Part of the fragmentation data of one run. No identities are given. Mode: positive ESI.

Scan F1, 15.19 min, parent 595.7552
strong (>30%): 313.1419
medium (5-30%): 314.1511 271.1455 255.1208
weak (<5%): 509.1781 273.1794 272.0853 256.2231 213.0817

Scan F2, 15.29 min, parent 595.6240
strong (>30%): 313.1827 255.1535
medium (5-30%): 314.1582 271.1440 256.1781
weak (<5%): 593.3984 579.3445 537.2533 509.2221 315.1069 272.1576 213.1517

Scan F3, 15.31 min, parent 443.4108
strong (>30%): 441.2167 385.2523 374.1378 315.1821 275.1516 261.0302
medium (5-30%): 426.2316 424.3312 419.1040 399.1405 386.2486 384.3222 383.2752 382.1345 371.1512 311.2857 247.2559 205.0412

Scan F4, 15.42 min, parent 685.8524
strong (>30%): 577.0841 515.3195 405.1469
medium (5-30%): 670.3344 667.2090 653.4903 649.0844 628.1782 598.1784 597.3030 585.3656 553.5842 491.0533 466.3342 383.3033 317.2385
weak (<5%): 464.1984 371.0801

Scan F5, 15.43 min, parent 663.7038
strong (>30%): 607.3103 552.2839 551.2673
medium (5-30%): 608.2662 553.2812 497.2902 496.2276 495.2742
weak (<5%): 609.3029 607.7924 551.7166

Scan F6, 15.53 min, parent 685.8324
strong (>30%): 683.3021 667.9195 666.6495 647.5154 628.2990 625.2415 612.2719 571.9288 552.1473 531.3672 515.2950 511.3625 493.3985 480.1846 435.3672 429.1370 371.2769 283.2098

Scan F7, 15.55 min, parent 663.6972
strong (>30%): 608.3115 607.3236 552.2552 551.2735
medium (5-30%): 609.3173 553.2509 497.2498 496.2454 495.2603
weak (<5%): 607.7953 551.9360 337.1347

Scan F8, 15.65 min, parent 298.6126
strong (>30%): 281.2099 270.3340 220.2411
medium (5-30%): 280.0828 268.2704 255.0518 254.3027 200.0529 186.9268 183.0171

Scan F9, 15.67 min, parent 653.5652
strong (>30%): 371.1977 329.1542 313.1804
medium (5-30%): 651.4878 372.2251 330.2488 271.1017
weak (<5%): 609.2059 527.2991 525.3477 513.2303 511.2062 499.2534 485.2442 483.2569 462.2895 341.2542 314.2236

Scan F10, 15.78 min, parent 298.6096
strong (>30%): 283.1781 280.2093 271.3345 253.1174 252.7404 242.1777 240.1155 211.0922 198.2405 184.1779 154.8203
medium (5-30%): 282.2714 253.9896 229.1442 218.9905 100.1149
weak (<5%): 133.0734

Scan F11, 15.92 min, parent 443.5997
strong (>30%): 427.3091 426.2534 425.1680 399.1422 398.1361 374.1343 337.1435 316.2195 261.0654
medium (5-30%): 397.2349 396.2197 385.2573 384.2908 367.2543 311.1970 297.0987 223.1442 159.0782

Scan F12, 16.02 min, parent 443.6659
strong (>30%): 427.3487 426.2080 425.3015 399.2054 374.1028 315.2086 261.0824
medium (5-30%): 424.3477 387.2125 385.2518 373.0854 371.2095 343.2372 316.0882 302.0455 265.1228 168.2004 147.1360

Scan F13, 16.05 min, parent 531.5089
strong (>30%): 494.3289 493.3650 349.1282
medium (5-30%): 529.3020 515.2647 513.2775 495.3528 487.3316 485.1528 436.3952 435.3581
weak (<5%): 512.2965 490.1978 484.3365 483.2283 473.2675 471.2478 237.2141

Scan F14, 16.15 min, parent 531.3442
strong (>30%): 529.3382 493.3602 349.1197
medium (5-30%): 515.1748 512.2810 494.3383 489.2824 487.2426 485.2487 485.0567 473.3220 473.1494 431.2541 401.2379 396.3533 350.1489 283.3157 213.1178

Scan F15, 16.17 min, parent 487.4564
strong (>30%): 485.2930 471.2427 468.1251 467.4177 445.1924 429.2771 305.1248 264.0655
medium (5-30%): 444.8943 443.2001 442.2390 441.1240 431.3177 426.3627 412.2771 315.1028 306.1131 294.1155

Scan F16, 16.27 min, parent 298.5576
strong (>30%): 265.2095 235.0535 227.9907 208.1373 200.8367 152.1782
medium (5-30%): 283.0481 280.1767 269.9904 228.1924 165.0854

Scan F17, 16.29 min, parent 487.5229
strong (>30%): 485.3671 445.1938 429.2199 305.1375
medium (5-30%): 471.2882 470.2679 469.0991 468.3412 447.0370 443.1615 442.2353 441.1872 427.1900 426.3826 313.1236 306.1239 265.2535 264.0462

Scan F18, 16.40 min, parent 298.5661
strong (>30%): 280.9909 280.0846 263.1781 140.0843 135.1156
medium (5-30%): 282.9593 268.2719 255.3026 252.8333 242.1412 187.0204 152.1763 150.1149 129.1447
weak (<5%): 251.0104 226.2366

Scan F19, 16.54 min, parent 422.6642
strong (>30%): 337.2138 336.2494 134.1154
medium (5-30%): 377.2178 351.2695 350.2823 338.3822 338.1392 322.1793 321.1061 296.2507 266.1412 148.1172 135.1478
weak (<5%): 365.2568 323.2201 195.1178 190.1601

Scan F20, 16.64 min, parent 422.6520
strong (>30%): 337.2495 336.2720 134.1418
medium (5-30%): 350.3001 322.2327 148.1135
weak (<5%): 378.3420 377.2639 364.3012 351.3169 338.3266 323.2759 296.2236 195.0818 120.0904

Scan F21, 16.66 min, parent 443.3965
strong (>30%): 441.3472 427.0835 425.2849 414.1985 399.1517 386.2524 374.2413 373.9537 315.2534 311.3169 269.1236 261.0497 163.1395
medium (5-30%): 424.2305 385.1226 299.2910 288.1394 261.2475

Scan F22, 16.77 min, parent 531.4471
strong (>30%): 349.1786
medium (5-30%): 529.4495 515.2522 515.0437 513.2340 489.2006 488.2231 487.2638 485.5613 474.2261 473.3222 365.1769 338.3034 318.9906 315.8656 305.1165 248.9594 165.0214

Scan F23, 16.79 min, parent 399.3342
strong (>30%): 381.2551 299.1020 217.0587 157.0747
medium (5-30%): 382.2724 379.2009 357.0391 341.2512 338.1813 328.1726 325.2794 317.1723 296.2136 286.9071 251.9906 212.0658 199.1134 151.0546

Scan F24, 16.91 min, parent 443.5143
strong (>30%): 261.0864
medium (5-30%): 441.3246 427.1137 425.2180 424.9653 424.3326 399.1649 397.1594 385.1791 379.1549 367.2975 337.1771 314.1524 306.7815 275.0876 255.2172 247.1982 243.0550

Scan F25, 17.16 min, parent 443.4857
strong (>30%): 425.0254 408.1769 399.2092 385.2982 374.1503 367.3676 315.2402 261.0370 245.1778
medium (5-30%): 441.2299 427.2063 425.2729 414.3030 343.2940 314.6828 311.2738 201.1387 159.0661

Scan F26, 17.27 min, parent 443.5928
strong (>30%): 427.2348 424.2264 374.0788 261.1006
medium (5-30%): 425.2991 399.0980 396.9640 385.2787 371.0526 367.3140 309.2875 306.8121 282.9280 280.9281 274.9163 271.1420 263.1261 145.0257

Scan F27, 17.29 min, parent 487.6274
strong (>30%): 445.2872 429.2448 305.1007
medium (5-30%): 485.3397 471.0859 470.3252 469.2721 469.0465 465.6968 446.2916 443.2395 441.3195 426.3305 376.1296 359.1091 351.2405 315.0986 306.1311

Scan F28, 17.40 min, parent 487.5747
strong (>30%): 471.2585 445.1213 429.2742 305.1342
medium (5-30%): 485.3836 469.2957 447.2771 446.7050 445.3621 444.3992 441.3028 430.2723 407.7721 339.0567 264.3302 257.2092 244.0035 196.1746

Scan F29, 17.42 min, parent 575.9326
strong (>30%): 574.3109 559.3068 558.0528 447.2849 405.2036 394.0915 393.1213 238.8403
medium (5-30%): 556.4647 546.2947 517.2656 461.3246 456.2409 448.1909 444.1468 403.1510 311.1473 271.1232

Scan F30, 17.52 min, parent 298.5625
strong (>30%): 268.1834 240.1786 238.1463 204.0841 198.9908 185.0531 167.0532 164.0526 150.1458 130.0841
medium (5-30%): 279.7721 279.1454 255.0843 239.1066 213.0540 197.9273 189.1767 181.0514

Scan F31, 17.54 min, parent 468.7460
strong (>30%): 451.2554 445.3600 441.2680 434.2429 433.2432 420.2372 419.7570 413.1907 406.2971 399.2332 392.2302 339.2065 337.1488 335.1402 329.2346 328.2328 327.2171 300.2611

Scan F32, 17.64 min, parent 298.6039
strong (>30%): 293.2723 283.0063 281.3441 279.2072 273.9965 271.0226 270.0540 256.9594 252.8033 239.2209 218.1150 214.2719 199.8656 186.9366 177.1782 170.9289
medium (5-30%): 292.7345 281.0226

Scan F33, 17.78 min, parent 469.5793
strong (>30%): 435.2518 434.2486 433.8181 433.3498 427.3477 426.2623 421.2638 420.2575 412.2088 407.3015 406.2489 385.2330 339.1353 338.1358 337.1198 328.1635 300.2397
medium (5-30%): 253.0776

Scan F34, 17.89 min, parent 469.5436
strong (>30%): 451.3536 434.1992 427.3058 426.2149 421.2635 420.2211 406.2034 386.7571 385.1651 378.1944 339.0855 338.0213 337.2120 335.1413 334.1334 329.1993 328.1954 300.2130

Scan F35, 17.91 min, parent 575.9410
strong (>30%): 556.9666 556.5388 556.1687 554.3544 554.1572 553.7520 552.9918 534.4847 533.5017 533.2230 522.2912 461.2565 326.0651 313.2932 265.1979 263.2263 239.0929 191.0593

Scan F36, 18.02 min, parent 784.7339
strong (>30%): 781.6237 781.3959 779.5613 772.9929 767.6364 767.3605 765.2442 764.5394 762.5051 759.8705 758.8453 758.5414 753.3745 739.4022 647.5533 599.4702 504.3745 503.2152

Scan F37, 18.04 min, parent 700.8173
strong (>30%): 683.6060 682.6064
medium (5-30%): 682.8789 665.5853 664.6337
weak (<5%): 647.5505 646.6283 282.2985

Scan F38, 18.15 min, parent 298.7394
strong (>30%): 279.3024 275.8387 273.7388 247.2474 186.9616 185.9570 165.0532
medium (5-30%): 274.7373 270.9903 268.9728 265.2448 253.8006 234.9690 228.0848 199.9569 198.9239 197.8489 127.1467

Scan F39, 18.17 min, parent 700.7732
strong (>30%): 683.5817 682.6273
medium (5-30%): 665.6334 664.6152
weak (<5%): 684.6099 683.0070 664.3266 647.5812 646.6672 282.2990

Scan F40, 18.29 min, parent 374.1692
strong (>30%): 318.0493 274.0561
medium (5-30%): 319.0489 275.0660
weak (<5%): 349.7090 244.9359

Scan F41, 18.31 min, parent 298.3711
strong (>30%): 273.7709 185.9570
medium (5-30%): 295.6890 287.8116 282.1057 280.1929 279.0110 275.7788 274.8119 269.9280 253.1424 238.7430 202.0529 201.0695 199.9672 198.9622 142.0576

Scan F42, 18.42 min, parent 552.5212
strong (>30%): 361.8897
medium (5-30%): 550.7484 523.8303 523.3743 522.4854 493.9225 493.3820 493.0066 492.3461 491.9945 491.7732 491.4157 490.9523 490.5739 475.2357 362.8933 359.8925
weak (<5%): 473.4636

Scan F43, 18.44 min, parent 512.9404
strong (>30%): 506.1000 495.9336 494.6811 493.9228 493.4111 493.0760 492.3512 491.7541 491.4463 491.1509 489.3462 486.5406 486.1786 485.3412 484.7155 473.7249 470.9555 455.2169

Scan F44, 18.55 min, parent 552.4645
strong (>30%): 361.8794
medium (5-30%): 523.7593 523.4695 523.0278 494.7310 493.8612 493.2566 493.0058 492.7411 492.3395 492.0872 491.6706 491.3958 490.7584 489.6606 471.6598 362.8878 359.9016

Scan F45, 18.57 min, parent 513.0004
strong (>30%): 505.3089 504.5298 504.1902 495.3204 495.0333 493.9503 493.4786 493.0977 492.6554 492.0905 491.2430 490.8726 486.7029 485.5642 484.7629 474.1693 473.3363 471.7376

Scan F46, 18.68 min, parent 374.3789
strong (>30%): 318.0359 274.0969
medium (5-30%): 319.0840 275.1095
weak (<5%): 333.8731

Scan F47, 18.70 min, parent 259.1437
strong (>30%): 241.8550 235.7929 216.9522 173.9719
medium (5-30%): 250.0614 249.0401 240.9031 240.1741 239.8616 237.8857 236.9207 235.0001 233.7748 231.1377 230.8851 214.9314 185.1172 178.9281

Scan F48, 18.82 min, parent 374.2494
strong (>30%): 318.0355 274.0844
medium (5-30%): 319.0500 275.1136
weak (<5%): 349.7319

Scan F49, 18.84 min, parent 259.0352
strong (>30%): 235.7921 174.0012
medium (5-30%): 242.9205 241.7641 239.8320 236.8526 235.0921 234.8997 233.8274 230.9351 230.2105 216.9919 216.7498 216.0266 210.9938 207.9857 200.0027 136.0217

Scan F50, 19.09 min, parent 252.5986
strong (>30%): 206.1055 192.0943 178.0619
medium (5-30%): 242.7411 233.9280 232.9594 209.0841 190.8032 177.2078 164.0698 135.1158 116.0778
weak (<5%): 235.0210 224.7406 189.1468 160.0900 151.0533 137.1158

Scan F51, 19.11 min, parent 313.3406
strong (>30%): 308.8174 301.3340 298.8654 297.0051 289.3280 283.7664 257.2929 256.9827 239.2405 237.1493 215.9904 215.1468 179.0245 157.0302 139.1781 137.0838 123.1469 109.1270

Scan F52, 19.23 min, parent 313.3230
strong (>30%): 302.6779 257.2012 239.1841 219.0842 113.1469 109.0929
medium (5-30%): 270.8969 245.1158 238.0531 226.9907 187.0533 166.1780 165.1289 151.1154 148.9586 139.1303 137.0647 111.1502

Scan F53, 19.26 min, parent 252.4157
strong (>30%): 206.1290 192.0596
medium (5-30%): 237.9594 233.1782 228.9593 225.0526 223.9137 179.0527 178.0622 164.0293 160.0553 139.0834 116.0506
weak (<5%): 209.0527 207.1149 151.0839 127.0214 118.0521

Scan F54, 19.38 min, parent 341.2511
strong (>30%): 338.2094 335.0532 326.8343 322.2312 308.8027 304.6781 296.0949 283.0818 266.2264 265.3080 255.2720 222.0844 201.2206 185.1779 123.0580 107.1037
medium (5-30%): 149.0843 109.0209

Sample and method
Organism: Fungi
Acquired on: amaZon X
Preparation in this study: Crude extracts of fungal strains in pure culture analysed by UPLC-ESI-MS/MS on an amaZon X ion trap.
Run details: setting: root endosphere isolate; material: crude extract of pure fungal culture; method: UPLC-ESI-MS/MS, amaZon X
Dataset: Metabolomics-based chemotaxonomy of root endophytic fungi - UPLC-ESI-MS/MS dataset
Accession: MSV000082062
